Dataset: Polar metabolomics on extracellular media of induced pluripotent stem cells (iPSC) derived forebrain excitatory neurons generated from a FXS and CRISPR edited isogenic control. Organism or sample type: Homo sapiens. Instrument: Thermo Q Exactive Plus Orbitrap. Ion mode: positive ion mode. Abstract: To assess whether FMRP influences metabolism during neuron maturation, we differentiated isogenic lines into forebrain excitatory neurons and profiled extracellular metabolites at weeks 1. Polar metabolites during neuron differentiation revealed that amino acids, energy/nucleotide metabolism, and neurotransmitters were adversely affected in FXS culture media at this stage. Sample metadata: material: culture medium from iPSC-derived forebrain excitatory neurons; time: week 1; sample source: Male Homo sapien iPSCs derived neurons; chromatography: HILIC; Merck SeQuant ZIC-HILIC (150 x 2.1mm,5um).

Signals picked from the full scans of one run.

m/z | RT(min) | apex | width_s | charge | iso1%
372.198 | 6.68 | 1.6e5 | 6 | - | -
190.144 | 6.68 | 1.4e5 | 16 | - | -
195.088 | 6.68 | 1.1e5 | 43 | - | -
364.100 | 6.70 | 2.0e5 | 20 | - | -
179.154 | 6.70 | 1.6e5 | 20 | - | -
312.123 | 6.70 | 1.4e5 | 6 | - | -
386.082 | 6.70 | 1.3e5 | 10 | - | -
172.133 | 6.70 | 9.5e4 | 19 | - | -
330.115 | 6.73 | 2.6e5 | 11 | - | -
144.102 | 6.73 | 2.5e5 | 63 | - | -
164.067 | 6.73 | 2.2e5 | 14 | - | -
288.192 | 6.73 | 1.2e5 | 26 | - | -
218.040 | 6.77 | 4.6e5 | 17 | - | -
406.126 | 6.77 | 1.5e5 | 14 | - | -
97.160 | 6.77 | 1.2e5 | 10 | - | -
182.092 | 6.80 | 3.2e5 | 27 | - | -
257.147 | 6.80 | 2.8e5 | 40 | - | -
118.071 | 6.80 | 1.9e5 | 20 | - | -
309.035 | 6.82 | 3.6e5 | 17 | - | -
240.588 | 6.82 | 3.0e5 | 17 | - | -
269.080 | 6.85 | 4.2e5 | 9 | - | -
390.148 | 6.85 | 3.9e5 | 14 | - | -
499.207 | 6.85 | 2.8e5 | 13 | - | -
294.129 | 6.87 | 2.7e5 | 16 | - | -
231.134 | 6.87 | 2.5e5 | 17 | - | -
74.079 | 6.87 | 2.0e5 | 23 | - | -
155.557 | 6.89 | 4.5e5 | 11 | - | -
354.169 | 6.89 | 4.5e5 | 20 | - | -
79.042 | 6.89 | 3.9e5 | 36 | - | -
297.079 | 6.89 | 3.2e5 | 13 | - | -
287.053 | 6.89 | 2.5e5 | 20 | - | -
483.230 | 6.89 | 2.1e5 | 11 | - | -
115.465 | 6.89 | 2.1e5 | 6 | - | -
116.681 | 6.89 | 2.1e5 | 18 | - | -
385.147 | 6.92 | 3.1e5 | 11 | - | -
70.084 | 6.92 | 1.4e5 | 14 | - | -
450.154 | 6.94 | 2.7e5 | 9 | - | -
71.073 | 6.94 | 1.7e5 | 20 | - | -
486.187 | 6.94 | 1.3e5 | 11 | - | -
188.101 | 6.96 | 4.6e5 | 11 | - | -
377.128 | 6.96 | 1.3e5 | 9 | - | -
198.089 | 6.99 | 4.8e5 | 16 | - | -
130.050 | 6.99 | 3.6e5 | 19 | - | -
252.048 | 6.99 | 1.8e5 | 21 | - | -
327.158 | 7.01 | 4.9e5 | 31 | - | -
118.065 | 7.01 | 2.9e5 | 11 | - | -
95.050 | 7.01 | 2.3e5 | 19 | - | -
142.096 | 7.01 | 2.1e5 | 9 | - | -
220.093 | 7.01 | 1.6e5 | 7 | - | -
147.076 | 7.03 | 4.4e5 | 19 | - | -
371.123 | 7.03 | 2.8e5 | 19 | - | -
142.086 | 7.03 | 2.5e5 | 30 | - | -
355.146 | 7.03 | 2.2e5 | 7 | - | -
446.168 | 7.03 | 1.5e5 | 11 | - | -
473.165 | 7.06 | 3.9e5 | 11 | - | -
143.082 | 7.06 | 3.2e5 | 35 | - | -
84.045 | 7.06 | 1.9e5 | 16 | - | -
184.060 | 7.06 | 1.2e5 | 17 | - | -
451.183 | 7.08 | 3.6e5 | 11 | - | -
190.123 | 7.08 | 1.4e5 | 23 | - | -
219.111 | 7.11 | 1.0e5 | 7 | - | -
183.078 | 7.11 | 6.5e4 | 14 | - | -
103.087 | 7.11 | 6.3e4 | 14 | - | -
118.123 | 7.13 | 2.4e5 | 13 | - | -
153.139 | 7.13 | 1.1e5 | 16 | - | -
146.118 | 7.13 | 1.1e5 | 22 | - | -
237.196 | 7.13 | 1.0e5 | 12 | - | -
146.060 | 7.13 | 1.0e5 | 12 | - | -
127.123 | 7.15 | 1.8e5 | 11 | - | -
222.112 | 7.15 | 1.2e5 | 35 | - | -
169.076 | 7.15 | 1.0e5 | 26 | - | -
94.066 | 7.15 | 6.0e4 | 59 | - | -
86.060 | 7.18 | 2.0e5 | 13 | - | -
102.128 | 7.18 | 1.6e5 | 19 | - | -
137.082 | 7.18 | 1.3e5 | 30 | - | -
155.118 | 7.18 | 1.1e5 | 72 | - | -
105.045 | 7.18 | 1.0e5 | 134 | - | -
199.087 | 7.18 | 9.5e4 | 16 | - | -
150.077 | 7.18 | 8.4e4 | 64 | - | -
169.134 | 7.18 | 7.8e4 | 32 | - | -
179.093 | 7.18 | 6.4e4 | 46 | - | -
186.112 | 7.20 | 2.5e5 | 53 | - | -
180.102 | 7.20 | 1.0e5 | 19 | - | -
316.046 | 7.20 | 9.2e4 | 17 | - | -
212.083 | 7.20 | 8.6e4 | 40 | - | -
170.092 | 7.20 | 7.3e4 | 32 | - | -
257.113 | 7.20 | 6.6e4 | 12 | - | -
154.134 | 7.20 | 6.3e4 | 27 | - | -
239.149 | 7.20 | 4.5e4 | 43 | - | -
201.123 | 7.23 | 1.8e5 | 13 | - | -
118.090 | 7.23 | 1.1e5 | 39 | - | -
162.178 | 7.23 | 1.0e5 | 12 | - | -
124.041 | 7.23 | 1.0e5 | 25 | - | -
344.134 | 7.23 | 9.2e4 | 10 | - | -
133.097 | 7.23 | 8.3e4 | 25 | - | -
405.199 | 7.23 | 6.5e4 | 23 | - | -
96.958 | 7.23 | 4.8e4 | 12 | - | -
180.138 | 7.23 | 3.8e4 | 14 | - | -
235.075 | 7.23 | 3.6e4 | 12 | - | -
162.122 | 7.25 | 2.5e5 | 17 | - | -
